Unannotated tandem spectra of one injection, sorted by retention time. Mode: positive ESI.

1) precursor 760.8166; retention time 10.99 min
m/z 226.950; 100 / 216.923; 29 / 270.980; 28 / 200.950; 23 / 362.925; 18 / 158.963; 13 / 217.071; 11 / 420.879; 11 / 218.920; 10 / 352.907; 9 / 280.994; 8 / 422.859; 7 / 228.945; 7 / 422.825; 7 / 158.023; 6 / 270.941; 6 / 318.842; 6 / 488.806; 6 / 573.829; 6 / 472.900; 6 / 337.040; 6 / 268.945; 5

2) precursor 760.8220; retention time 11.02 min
m/z 226.952; 100 / 216.919; 43 / 158.964; 24 / 200.948; 19 / 352.895; 12 / 135.000; 12 / 218.920; 10 / 354.895; 9 / 430.894; 9 / 420.890; 8 / 218.900; 7 / 227.958; 7 / 294.941; 7 / 270.973; 7 / 362.922; 6 / 162.050; 5 / 301.194; 5 / 270.000; 5 / 488.979; 5 / 487.161; 5 / 227.929; 4 / 353.257; 4 / 608.836; 4

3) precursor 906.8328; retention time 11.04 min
m/z 226.951; 100 / 362.928; 33 / 430.912; 28 / 294.936; 10 / 158.960; 8 / 498.901; 6 / 431.912; 4 / 566.895; 4 / 352.900; 3

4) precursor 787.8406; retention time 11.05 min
m/z 226.952; 100 / 158.965; 22 / 243.939; 18 / 362.932; 13 / 244.980; 11 / 200.950; 9 / 380.949; 7 / 447.907; 7 / 227.955; 7 / 270.986; 7 / 176.053; 6 / 294.928; 6 / 379.910; 6 / 336.942; 6 / 313.028; 5 / 200.928; 5 / 270.964; 5 / 311.009; 5 / 174.990; 5 / 312.947; 5 / 315.002; 4 / 314.019; 4 / 463.195; 4 / 430.892; 4 / 498.916; 4 / 201.953; 4

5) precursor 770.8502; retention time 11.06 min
m/z 226.950; 100 / 362.921; 36 / 430.911; 22 / 294.939; 13 / 158.964; 7 / 498.901; 6 / 227.956; 6 / 228.955; 4

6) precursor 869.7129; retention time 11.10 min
m/z 226.952; 100 / 362.927; 28 / 869.724; 27 / 158.965; 21 / 294.940; 16 / 430.892; 13 / 270.967; 12 / 200.940; 9 / 498.907; 9 / 216.926; 8 / 321.236; 8 / 528.862; 6 / 437.186; 6 / 566.905; 5 / 227.958; 5 / 462.792; 5 / 256.976; 5 / 326.882; 5 / 215.137; 5 / 587.468; 4 / 867.617; 4 / 515.901; 4 / 226.849; 4 / 243.996; 4 / 190.044; 4 / 270.920; 4 / 594.982; 4 / 430.768; 4 / 464.900; 4 / 134.018; 4 / 198.938; 4 / 867.691; 4 / 634.847; 4 / 373.075; 4

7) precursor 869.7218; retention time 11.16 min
m/z 226.951; 100 / 869.722; 41 / 362.924; 21 / 158.959; 19 / 430.914; 11 / 362.876; 9 / 294.938; 9 / 352.899; 7 / 867.702; 7 / 321.215; 6 / 613.489; 6 / 200.951; 6 / 270.973; 5 / 549.483; 5 / 588.478; 4 / 226.903; 4 / 319.218; 4 / 321.245; 4 / 320.225; 4 / 327.043; 4 / 257.964; 4 / 463.191; 4 / 312.987; 4 / 528.813; 4 / 258.941; 4 / 322.247; 4 / 289.089; 3 / 310.935; 3 / 616.844; 3 / 867.622; 3

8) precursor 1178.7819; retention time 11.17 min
m/z 430.909; 100 / 226.951; 83 / 566.894; 57 / 362.922; 51 / 498.897; 48 / 634.880; 34 / 702.867; 23 / 770.852; 16 / 158.957; 13 / 770.815; 11 / 838.843; 10 / 634.825; 9 / 568.893; 8 / 294.935; 7 / 270.979; 7 / 420.882; 7 / 635.909; 6 / 226.874; 6 / 566.814; 6 / 135.006; 6 / 176.071; 6 / 702.810; 6 / 431.940; 6 / 327.219; 6 / 499.897; 6 / 788.886; 5 / 812.899; 5 / 362.860; 5 / 400.898; 5 / 567.893; 5 / 359.076; 5 / 227.959; 5 / 276.940; 5 / 463.190; 5 / 536.899; 5 / 474.904; 5

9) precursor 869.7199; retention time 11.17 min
m/z 226.950; 100 / 869.726; 41 / 362.927; 32 / 321.235; 14 / 430.927; 10 / 294.932; 9 / 200.954; 7 / 867.716; 7 / 615.484; 7 / 430.891; 6 / 613.484; 6 / 336.926; 6 / 158.956; 6 / 392.887; 6 / 867.671; 5 / 587.458; 4 / 270.950; 4 / 326.929; 4 / 162.053; 4 / 264.280; 3 / 614.487; 3 / 326.883; 3 / 614.433; 3 / 176.062; 3 / 322.864; 3

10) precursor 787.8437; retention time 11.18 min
m/z 226.950; 100 / 158.960; 43 / 243.943; 18 / 226.914; 15 / 336.917; 13 / 270.974; 12 / 312.036; 11 / 244.972; 10 / 176.061; 10 / 311.008; 10 / 311.951; 9 / 362.891; 9 / 294.920; 9 / 242.944; 8 / 430.897; 8 / 134.980; 8 / 379.881; 8 / 362.924; 7 / 227.951; 7 / 310.939; 6 / 284.910; 6 / 200.952; 6 / 378.935; 6 / 216.927; 6 / 437.165; 6 / 379.917; 6 / 293.944; 6 / 448.935; 6 / 268.996; 6

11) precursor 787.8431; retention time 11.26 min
m/z 226.951; 100 / 243.943; 18 / 158.957; 13 / 379.901; 12 / 200.943; 10 / 362.935; 10 / 216.912; 9 / 430.909; 9 / 135.000; 8 / 244.981; 8 / 310.881; 7 / 312.029; 7 / 311.933; 6 / 380.951; 6 / 175.025; 6 / 404.916; 6 / 520.942; 5 / 287.033; 5 / 176.063; 5 / 270.973; 5 / 451.004; 5

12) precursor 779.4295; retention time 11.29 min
m/z 779.437; 100 / 226.952; 52 / 200.949; 16 / 158.963; 10 / 430.914; 8 / 135.002; 7 / 437.180; 6 / 336.925; 5 / 216.917; 5 / 372.333; 5 / 438.218; 5 / 134.023; 4

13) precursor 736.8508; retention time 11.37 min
m/z 226.948; 100 / 362.924; 33 / 430.919; 24 / 158.965; 18 / 294.941; 8 / 733.596; 7 / 294.909; 6 / 498.893; 6 / 362.872; 6 / 270.965; 5 / 566.903; 5 / 327.955; 4 / 312.037; 4 / 379.067; 4 / 465.223; 4 / 227.948; 4 / 258.947; 4 / 134.016; 4 / 240.959; 4 / 293.986; 4 / 327.025; 4

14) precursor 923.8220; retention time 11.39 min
m/z 226.950; 100 / 362.920; 24 / 243.943; 24 / 158.963; 19 / 430.906; 18 / 498.906; 17 / 312.011; 14 / 447.887; 14 / 378.929; 12 / 200.933; 11 / 312.979; 10 / 336.935; 10 / 379.915; 10 / 294.924; 10 / 566.857; 10 / 200.952; 9 / 311.935; 9 / 447.803; 8 / 228.949; 7 / 631.338; 7 / 135.001; 7 / 786.657; 7 / 311.903; 7 / 855.741; 6 / 921.744; 6 / 465.197; 6 / 262.976; 6 / 855.697; 6 / 227.957; 6 / 515.020; 6 / 176.040; 6 / 244.965; 6 / 310.972; 6

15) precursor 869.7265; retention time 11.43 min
m/z 226.950; 100 / 869.717; 50 / 867.711; 26 / 430.918; 21 / 158.965; 12 / 362.928; 10 / 319.221; 10 / 392.889; 10 / 158.942; 9 / 270.968; 9 / 613.477; 9 / 320.231; 8 / 294.933; 7 / 498.911; 6 / 566.889; 5 / 867.574; 5 / 585.472; 5 / 613.403; 5 / 227.953; 4 / 530.915; 4 / 200.944; 4 / 352.856; 4 / 369.200; 4 / 149.134; 4 / 308.984; 4 / 498.956; 4 / 461.984; 4 / 462.859; 4 / 135.003; 4 / 271.964; 4 / 558.923; 4 / 256.955; 4 / 282.987; 4 / 314.995; 4 / 327.049; 4 / 482.891; 4

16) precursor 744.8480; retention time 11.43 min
m/z 200.951; 100 / 270.978; 64 / 226.952; 63 / 158.965; 31 / 135.002; 27 / 336.928; 25 / 265.962; 9 / 338.979; 9 / 201.949; 8 / 202.996; 8 / 430.922; 8 / 269.976; 7 / 402.932; 7 / 348.970; 6 / 202.944; 6 / 294.949; 6 / 404.926; 6 / 461.928; 6 / 430.837; 5 / 327.249; 5 / 404.879; 5

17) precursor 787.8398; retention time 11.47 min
m/z 226.949; 100 / 158.961; 26 / 243.940; 21 / 362.909; 11 / 312.047; 10 / 175.034; 9 / 247.022; 9 / 311.933; 9 / 244.982; 8 / 125.089; 8 / 200.938; 8 / 312.025; 8 / 176.059; 7 / 134.997; 7 / 447.896; 7 / 227.952; 7 / 134.949; 6 / 242.962; 6 / 378.056; 6 / 298.022; 6 / 441.370; 6

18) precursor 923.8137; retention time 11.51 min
m/z 226.949; 100 / 158.965; 26 / 430.917; 24 / 134.999; 14 / 362.922; 14 / 448.940; 12 / 270.969; 11 / 227.961; 10 / 311.927; 9 / 379.916; 9 / 294.932; 9 / 447.899; 8 / 312.004; 8 / 314.956; 7 / 380.933; 7 / 242.932; 7 / 202.985; 6 / 205.069; 6 / 484.977; 6 / 599.503; 6 / 95.084; 6 / 135.118; 6 / 301.204; 6 / 314.098; 6 / 452.946; 6 / 476.182; 6 / 311.010; 5 / 398.852; 5 / 447.818; 5 / 380.862; 5 / 312.933; 5

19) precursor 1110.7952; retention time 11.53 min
m/z 226.950; 100 / 430.914; 86 / 362.919; 40 / 566.896; 34 / 498.884; 32 / 294.936; 20 / 702.859; 19 / 634.873; 15 / 430.845; 15 / 431.908; 13 / 838.841; 11 / 770.854; 10 / 158.967; 9 / 499.899; 7 / 363.932; 7 / 270.983; 6 / 433.984; 6 / 567.892; 5 / 635.872; 5 / 566.791; 5 / 499.871; 4 / 435.259; 4 / 453.161; 4 / 268.953; 4 / 601.196; 4 / 363.773; 4 / 431.872; 4 / 704.887; 4 / 588.883; 4 / 702.765; 4 / 497.033; 4 / 841.557; 4 / 308.013; 3 / 764.951; 3

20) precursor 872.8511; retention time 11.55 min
m/z 226.950; 100 / 430.915; 40 / 362.929; 34 / 869.724; 26 / 870.734; 24 / 158.963; 17 / 869.666; 16 / 430.873; 15 / 498.883; 13 / 294.947; 12 / 868.720; 11 / 270.978; 11 / 566.900; 9 / 404.910; 8 / 301.218; 8 / 437.166; 7 / 498.925; 7 / 668.958; 7 / 200.954; 7 / 343.211; 7 / 363.940; 6 / 869.581; 6 / 626.036; 6 / 499.894; 6 / 474.942; 6 / 870.611; 6 / 396.876; 5 / 506.911; 5 / 299.018; 5 / 460.912; 5 / 199.040; 5

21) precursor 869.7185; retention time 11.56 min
m/z 226.949; 100 / 867.702; 26 / 869.724; 25 / 362.927; 24 / 867.656; 18 / 430.917; 16 / 294.929; 12 / 158.960; 11 / 134.997; 8 / 362.851; 7 / 613.453; 7 / 200.943; 7 / 227.953; 6 / 243.940; 5 / 474.949; 5 / 391.958; 5 / 256.968; 5 / 420.881; 4 / 176.065; 4 / 319.223; 4 / 324.887; 4 / 396.914; 4 / 452.386; 4 / 321.136; 4 / 400.286; 4 / 191.032; 4 / 488.882; 4 / 460.848; 4 / 599.480; 4

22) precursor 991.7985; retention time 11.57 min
m/z 226.954; 100 / 362.920; 41 / 430.916; 27 / 447.905; 18 / 498.908; 17 / 243.941; 16 / 200.952; 15 / 379.913; 15 / 270.977; 13 / 294.940; 11 / 312.044; 11 / 448.948; 10 / 158.964; 10 / 315.010; 10 / 515.891; 8 / 566.889; 8 / 516.025; 8 / 430.880; 7 / 312.014; 7 / 176.075; 7 / 191.910; 7 / 601.904; 6 / 514.885; 6 / 474.943; 6 / 921.745; 6 / 473.918; 6 / 432.906; 5 / 583.987; 5

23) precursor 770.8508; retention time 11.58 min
m/z 226.951; 100 / 158.963; 17 / 362.921; 15 / 430.910; 9 / 294.933; 7 / 227.953; 6

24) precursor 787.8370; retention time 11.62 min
m/z 226.951; 100 / 243.944; 15 / 362.928; 13 / 158.965; 10 / 312.031; 9 / 379.912; 8 / 200.952; 8 / 269.997; 7 / 135.000; 7 / 315.008; 6 / 245.985; 6 / 430.914; 6 / 363.934; 6 / 175.949; 6 / 176.062; 6 / 177.024; 6 / 480.945; 6 / 243.978; 5 / 270.977; 5 / 294.920; 5 / 243.840; 5 / 244.947; 5 / 287.002; 4 / 336.909; 4

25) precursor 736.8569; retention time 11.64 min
m/z 226.951; 100 / 362.921; 24 / 158.957; 15 / 430.905; 9 / 430.870; 7 / 294.933; 5 / 498.901; 5 / 566.885; 5 / 258.927; 4 / 298.034; 4 / 227.951; 4 / 176.070; 4 / 236.163; 4 / 395.901; 4 / 200.949; 4 / 302.980; 3 / 734.563; 3

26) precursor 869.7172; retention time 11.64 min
m/z 226.951; 100 / 158.962; 23 / 869.712; 23 / 362.925; 23 / 867.726; 20 / 867.685; 18 / 430.900; 18 / 294.938; 15 / 867.632; 12 / 200.947; 10 / 613.481; 9 / 270.976; 8 / 227.945; 5 / 867.564; 5 / 325.171; 5 / 328.881; 4 / 586.447; 4 / 270.009; 4 / 447.906; 4 / 315.017; 4 / 702.874; 4 / 431.921; 4 / 540.790; 4 / 256.952; 4 / 259.930; 4 / 289.908; 4 / 324.001; 4 / 464.966; 4 / 587.434; 4 / 528.971; 4 / 378.273; 4 / 107.010; 4 / 265.971; 4 / 269.947; 4 / 437.154; 4 / 417.285; 4

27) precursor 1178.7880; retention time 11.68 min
m/z 430.914; 100 / 226.951; 63 / 566.885; 52 / 498.896; 48 / 362.923; 48 / 702.851; 24 / 634.878; 23 / 770.851; 19 / 770.818; 18 / 294.945; 15 / 158.964; 13 / 838.831; 8 / 703.856; 7 / 363.928; 7 / 430.820; 7 / 906.821; 7 / 162.046; 7 / 299.117; 6 / 975.852; 6 / 634.766; 6 / 498.723; 5 / 974.782; 5 / 498.833; 5 / 635.889; 5 / 772.843; 5 / 829.715; 5 / 838.771; 5 / 378.897; 5 / 701.127; 5 / 637.929; 5 / 1016.683; 5 / 556.939; 5

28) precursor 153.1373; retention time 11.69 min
m/z 153.137; 100 / 111.087; 11 / 125.111; 9 / 98.081; 8 / 96.081; 7 / 125.081; 4

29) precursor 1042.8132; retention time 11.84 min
m/z 226.951; 100 / 362.924; 81 / 430.909; 63 / 566.891; 27 / 498.901; 26 / 294.942; 22 / 270.979; 14 / 702.862; 13 / 158.958; 12 / 431.922; 11 / 634.874; 11 / 567.903; 9 / 294.911; 8 / 363.923; 7 / 499.908; 5 / 431.881; 5 / 430.810; 5 / 420.861; 4 / 569.976; 4 / 298.188; 4 / 703.857; 4 / 243.937; 4 / 433.947; 4 / 559.010; 4 / 364.918; 4 / 159.967; 4 / 604.824; 4 / 635.889; 3 / 177.213; 3 / 404.897; 3 / 634.658; 3 / 336.917; 3 / 838.797; 3

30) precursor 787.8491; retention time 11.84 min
m/z 226.950; 100 / 158.960; 19 / 312.045; 16 / 362.925; 15 / 270.978; 13 / 294.941; 12 / 243.921; 12 / 176.066; 12 / 244.982; 10 / 200.953; 9 / 379.912; 7 / 430.921; 6 / 448.892; 6 / 287.000; 6 / 379.865; 6 / 159.970; 5 / 310.992; 5 / 448.942; 5 / 447.910; 5 / 183.869; 5 / 336.932; 4 / 785.572; 4 / 226.896; 4 / 268.976; 4

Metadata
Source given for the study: animalia
Mass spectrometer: maXis
Preparation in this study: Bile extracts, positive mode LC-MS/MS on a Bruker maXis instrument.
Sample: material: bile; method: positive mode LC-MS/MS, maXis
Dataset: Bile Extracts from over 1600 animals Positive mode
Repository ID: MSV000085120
